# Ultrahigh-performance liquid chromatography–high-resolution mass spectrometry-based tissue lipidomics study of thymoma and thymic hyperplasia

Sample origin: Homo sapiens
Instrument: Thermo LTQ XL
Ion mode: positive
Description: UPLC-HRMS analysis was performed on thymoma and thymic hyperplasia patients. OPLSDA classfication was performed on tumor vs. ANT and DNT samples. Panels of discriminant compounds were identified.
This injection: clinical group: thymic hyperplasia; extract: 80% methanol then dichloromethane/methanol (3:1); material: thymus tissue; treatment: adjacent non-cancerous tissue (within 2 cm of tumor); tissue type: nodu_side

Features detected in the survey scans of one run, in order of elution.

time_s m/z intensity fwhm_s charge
907 722.627 6.3e3 15 -
907 878.742 5.2e3 13 -
907 834.731 5.0e3 14 -
907 668.653 4.9e3 18 -
907 577.497 4.3e3 6 -
908 829.714 4.3e4 11 1
908 886.748 3.4e4 30 1
908 933.793 9.7e3 23 -
908 812.672 8.3e3 17 -
908 384.366 8.2e3 32 -
908 750.658 5.8e3 28 1
908 681.686 5.4e3 6 -
908 917.719 5.0e3 29 -
908 384.380 4.4e3 8 -
908 1070.327 3.8e3 10 1
908 961.826 3.6e3 19 -
908 139.050 3.4e3 11 -
908 658.609 3.4e3 5 -
908 180.081 3.4e3 13 -
908 471.451 3.3e3 16 -
908 934.697 3.1e3 10 -
908 884.681 3.0e3 13 -
909 912.763 2.6e4 40 1
909 860.732 1.8e4 29 -
909 941.799 1.4e4 24 -
909 696.612 1.2e4 12 1
909 865.687 4.8e3 13 -
909 725.646 4.7e3 29 -
909 565.565 4.4e3 60 -
909 902.743 4.3e3 40 -
909 408.335 3.7e3 27 -
909 618.328 2.9e3 7 -
910 934.806 1.6e4 21 1
910 908.790 1.1e4 17 -
910 598.575 1.0e4 53 -
910 662.643 6.8e3 16 -
910 809.704 4.4e3 55 -
910 907.676 4.3e3 24 -
910 830.682 3.9e3 16 -
910 857.716 3.8e3 13 -
